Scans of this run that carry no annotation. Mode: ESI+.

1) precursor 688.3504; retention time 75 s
peak 184.0783 11, peak 476.3405 9, peak 494.3218 100, peak 494.3596 5, peak 585.1857 12, peak 688.3586 10

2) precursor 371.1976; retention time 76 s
peak 57.0738 2, peak 71.0526 2, peak 83.0492 2, peak 95.0477 2, peak 116.9686 15, peak 134.9822 4, peak 135.0229 1, peak 147.1188 5, peak 149.1416 2, peak 159.0202 22, peak 165.0315 1, peak 165.0451 2, peak 184.8565 3, peak 192.8985 3, peak 195.0360 27, peak 198.0964 1, peak 211.0486 2, peak 215.0832 9, peak 232.9798 5, peak 268.9442 5, peak 310.9990 7, peak 329.0048 11, peak 329.0228 4, peak 353.0415 5, peak 355.0695 4, peak 371.1984 100

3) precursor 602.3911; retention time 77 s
peak 104.1094 5, peak 184.0724 12, peak 526.3270 7, peak 544.3351 100, peak 602.3933 7

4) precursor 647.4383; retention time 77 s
peak 104.1085 30, peak 184.0733 3, peak 262.0470 3, peak 483.2672 3, peak 514.1889 4, peak 514.2289 3, peak 558.2896 1, peak 586.1812 7, peak 587.2557 3, peak 629.2703 2, peak 647.4376 100

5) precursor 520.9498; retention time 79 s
peak 86.0984 4, peak 104.1083 23, peak 125.0001 9, peak 166.0623 5, peak 184.0737 100, peak 337.2733 5, peak 502.3286 36, peak 503.3310 4

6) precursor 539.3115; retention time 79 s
peak 104.1091 12, peak 161.1365 1, peak 162.9456 3, peak 181.0284 1, peak 184.0755 3, peak 240.1013 2, peak 278.0697 2, peak 296.0633 4, peak 319.1891 5, peak 371.1780 3, peak 439.1956 1, peak 455.1898 10, peak 455.2071 2, peak 502.2597 2, peak 502.3349 11, peak 509.7809 8, peak 509.8086 2, peak 537.6084 2, peak 539.3137 100

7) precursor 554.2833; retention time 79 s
peak 184.0700 8, peak 413.2676 100, peak 483.2552 5, peak 503.1837 20, peak 542.3219 5, peak 554.2893 86

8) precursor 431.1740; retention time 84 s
peak 116.9675 9, peak 134.9777 2, peak 147.1157 2, peak 195.0356 28, peak 205.0398 2, peak 223.0509 11, peak 237.0834 48, peak 243.0150 4, peak 243.0258 3, peak 271.2050 7, peak 279.1151 6, peak 319.0468 7, peak 335.1772 6, peak 375.1108 16, peak 431.1757 100

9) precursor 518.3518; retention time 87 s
peak 146.9817 35, peak 313.2742 46, peak 459.2477 100

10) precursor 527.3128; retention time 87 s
peak 59.0650 4, peak 104.1073 10, peak 136.9345 3, peak 146.9749 3, peak 146.9823 7, peak 184.0730 7, peak 219.1763 1, peak 240.1013 11, peak 313.2668 10, peak 313.2742 12, peak 426.1582 13, peak 455.1999 16, peak 467.1372 4, peak 468.2668 8, peak 502.3424 6, peak 527.3149 100

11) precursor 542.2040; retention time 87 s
peak 57.0715 1, peak 83.0500 1, peak 104.1140 1, peak 147.0194 1, peak 147.1156 1, peak 159.0803 1, peak 161.9958 1, peak 189.1604 1, peak 205.0425 1, peak 214.0257 1, peak 215.1356 1, peak 223.0505 5, peak 241.0618 2, peak 271.2052 3, peak 279.1179 3, peak 297.1242 5, peak 308.0163 2, peak 335.1766 5, peak 353.1863 3, peak 354.0514 5, peak 384.0429 1, peak 402.0612 1, peak 412.0661 1, peak 430.0798 4, peak 440.0992 2, peak 458.0960 1, peak 483.2455 3, peak 483.2739 2, peak 486.1438 12, peak 542.2075 100

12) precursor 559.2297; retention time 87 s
peak 223.0512 8, peak 271.2080 5, peak 279.1131 5, peak 297.1255 7, peak 335.1774 4, peak 353.1894 4, peak 430.0845 8, peak 486.1422 24, peak 542.2055 100, peak 559.2320 12

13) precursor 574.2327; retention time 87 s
peak 135.0191 5, peak 176.0104 9, peak 195.0323 5, peak 204.0420 12, peak 215.1374 4, peak 368.0544 4, peak 368.0709 19, peak 441.1773 2, peak 574.2344 100

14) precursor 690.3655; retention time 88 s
peak 184.0735 40, peak 496.3412 100, peak 690.3696 18

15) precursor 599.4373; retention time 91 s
peak 104.1086 19, peak 184.0739 3, peak 515.3201 2, peak 569.3135 1, peak 581.3483 2, peak 599.4380 100

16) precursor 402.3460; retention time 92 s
peak 85.0310 12, peak 86.0324 1, peak 87.0297 1, peak 87.0376 3, peak 123.0876 1, peak 154.9334 3, peak 184.0746 3, peak 192.9574 1, peak 198.9611 1, peak 241.2390 3, peak 257.0160 7, peak 295.1938 12, peak 301.1987 4, peak 343.2695 5, peak 381.7567 1, peak 402.3456 100

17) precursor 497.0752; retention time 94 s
peak 86.0985 7, peak 104.1078 30, peak 124.9998 10, peak 184.0735 100, peak 185.0765 5, peak 313.2744 8, peak 478.3292 43, peak 479.3334 14

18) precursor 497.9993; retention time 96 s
peak 86.0981 7, peak 104.1085 23, peak 105.1105 8, peak 125.0000 12, peak 184.0727 100, peak 185.0772 29, peak 314.2774 11, peak 479.3317 46, peak 480.3393 5, peak 495.7975 5

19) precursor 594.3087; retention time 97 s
peak 104.1079 6, peak 162.9460 3, peak 184.0697 1, peak 222.0270 1, peak 236.9819 1, peak 282.0405 1, peak 295.1895 1, peak 375.1712 1, peak 419.1835 5, peak 431.1858 5, peak 449.1890 1, peak 475.2065 3, peak 475.2308 1, peak 478.2593 10, peak 534.2829 11, peak 535.2274 1, peak 592.3925 1, peak 592.4294 3, peak 594.3071 100

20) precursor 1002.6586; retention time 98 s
peak 104.1075 1, peak 184.0725 2, peak 478.3299 3, peak 496.3370 15, peak 510.3580 1, peak 599.4367 1, peak 754.9874 1, peak 910.5341 1, peak 991.6676 14, peak 991.7229 1, peak 999.4481 1, peak 1002.6583 100

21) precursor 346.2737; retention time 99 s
peak 98.9846 13, peak 112.0999 17, peak 115.1236 4, peak 141.0995 13, peak 154.0286 7, peak 242.1676 12, peak 284.0179 22, peak 302.0261 45, peak 346.2741 100

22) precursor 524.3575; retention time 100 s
peak 86.0975 2, peak 104.1077 2, peak 125.0003 2, peak 184.0728 34, peak 185.0754 11, peak 186.0784 10, peak 483.1686 2, peak 524.3599 100

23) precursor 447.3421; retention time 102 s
peak 59.0626 15, peak 116.9727 34, peak 145.0970 5, peak 195.0362 100, peak 235.1726 5, peak 253.0887 46, peak 343.2032 4, peak 371.0523 4, peak 377.3447 4, peak 387.0517 9, peak 389.0697 13, peak 390.1257 7, peak 391.1255 13, peak 391.1768 7, peak 401.3373 4, peak 411.3280 29, peak 419.2832 5, peak 429.0123 5, peak 447.3446 76

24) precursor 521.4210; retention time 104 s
peak 86.1032 3, peak 86.1130 4, peak 104.1081 11, peak 125.0009 7, peak 137.1342 4, peak 163.1470 9, peak 175.1432 4, peak 177.1651 4, peak 184.0729 76, peak 185.0759 4, peak 187.1479 4, peak 223.0533 3, peak 258.1127 5, peak 281.2598 4, peak 335.1767 6, peak 391.3603 16, peak 405.3709 4, peak 457.4041 9, peak 461.1858 31, peak 461.2124 9, peak 462.2424 14, peak 462.2953 5, peak 485.3887 6, peak 503.4096 32, peak 504.3392 34, peak 521.4176 100

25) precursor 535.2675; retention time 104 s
peak 59.0658 47, peak 104.1121 5, peak 125.0009 27, peak 166.0589 7, peak 184.0734 81, peak 195.0378 6, peak 232.9862 4, peak 256.9628 9, peak 476.2337 6, peak 476.2552 6, peak 504.3511 6, peak 535.2678 100

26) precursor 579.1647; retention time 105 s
peak 117.0103 12, peak 223.0518 4, peak 279.1165 5, peak 335.1742 5, peak 433.1606 3, peak 451.7474 2, peak 549.1578 52, peak 579.1660 100

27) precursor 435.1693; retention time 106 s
peak 82.9942 2, peak 117.0101 6, peak 135.0248 2, peak 147.0211 4, peak 165.0301 20, peak 165.0481 5, peak 183.0413 31, peak 195.0359 4, peak 229.0023 53, peak 314.9779 3, peak 379.1064 12, peak 379.1168 4, peak 417.1568 5, peak 435.1731 100

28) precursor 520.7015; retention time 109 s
peak 86.1021 7, peak 104.1086 30, peak 125.0029 9, peak 184.0721 100, peak 184.1133 5, peak 369.2770 5, peak 457.2009 11, peak 461.2436 20, peak 484.3890 9, peak 489.7889 12, peak 502.3179 10, peak 502.3910 44, peak 504.3559 6

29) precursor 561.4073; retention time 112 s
peak 104.1082 4, peak 105.1101 1, peak 124.9026 1, peak 136.0173 1, peak 184.0745 1, peak 281.1707 3, peak 283.1828 2, peak 308.0922 2, peak 309.0980 1, peak 319.1975 3, peak 321.2127 2, peak 339.2398 2, peak 354.0544 2, peak 355.0551 1, peak 421.2855 1, peak 501.2426 2, peak 502.2408 11, peak 502.2720 1, peak 505.1502 1, peak 505.2785 3, peak 543.3979 1, peak 559.4935 1, peak 561.4102 100

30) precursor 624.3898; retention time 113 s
peak 184.0725 32, peak 319.1915 4, peak 344.1974 2, peak 435.1618 1, peak 583.2668 2, peak 622.4003 2, peak 624.3860 100

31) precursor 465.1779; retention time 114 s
peak 83.0507 5, peak 147.0174 2, peak 165.0310 9, peak 195.0369 7, peak 213.0519 15, peak 259.0117 37, peak 331.1254 6, peak 331.1382 3, peak 377.0917 21, peak 409.1218 18, peak 465.1769 100

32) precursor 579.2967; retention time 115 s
peak 59.0639 18, peak 279.0203 4, peak 355.2173 7, peak 391.0144 16, peak 467.0450 6, peak 519.2382 21, peak 579.2933 100

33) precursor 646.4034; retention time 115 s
peak 104.1073 1, peak 184.0737 21, peak 312.9568 1, peak 347.2323 2, peak 463.3020 5, peak 586.2639 7, peak 586.3176 6, peak 587.2794 3, peak 587.3021 6, peak 587.3430 7, peak 628.2342 5, peak 646.4041 100

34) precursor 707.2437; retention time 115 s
peak 217.0172 7, peak 324.9089 7, peak 427.0109 56, peak 445.0201 5, peak 457.1512 100, peak 513.2142 45, peak 707.2455 100

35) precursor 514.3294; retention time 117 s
peak 184.0738 23, peak 232.9840 12, peak 320.1981 12, peak 327.2945 5, peak 457.1583 13, peak 458.1574 100, peak 492.3462 5, peak 514.3252 15

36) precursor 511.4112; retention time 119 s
peak 86.0980 4, peak 104.1083 25, peak 105.1107 7, peak 125.0009 7, peak 184.0731 100, peak 185.0760 29, peak 328.2926 5, peak 493.3477 45, peak 509.7465 6

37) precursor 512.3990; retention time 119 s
peak 86.0981 5, peak 104.1083 26, peak 105.1101 10, peak 125.0002 6, peak 184.0730 100, peak 185.0765 43, peak 186.0784 35, peak 327.2881 4, peak 328.2955 5, peak 329.2987 6, peak 494.3506 60, peak 510.7441 4

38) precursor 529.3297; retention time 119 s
peak 86.0973 3, peak 104.1085 12, peak 162.9445 3, peak 184.0732 3, peak 192.9562 2, peak 236.9798 6, peak 240.1127 2, peak 260.9246 3, peak 327.2849 8, peak 327.3040 2, peak 433.2778 6, peak 445.2077 10, peak 492.2768 8, peak 492.3432 27, peak 499.7877 5, peak 499.8232 4, peak 529.3256 100

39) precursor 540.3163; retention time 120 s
peak 104.1043 5, peak 104.1115 3, peak 473.2660 48, peak 540.3186 100

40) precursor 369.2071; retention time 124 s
peak 116.9676 4, peak 195.0312 7, peak 201.0388 12, peak 369.2086 100

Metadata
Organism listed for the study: Homo sapiens/Rattus norvegicus
Sample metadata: method: QTOF positive mode
Data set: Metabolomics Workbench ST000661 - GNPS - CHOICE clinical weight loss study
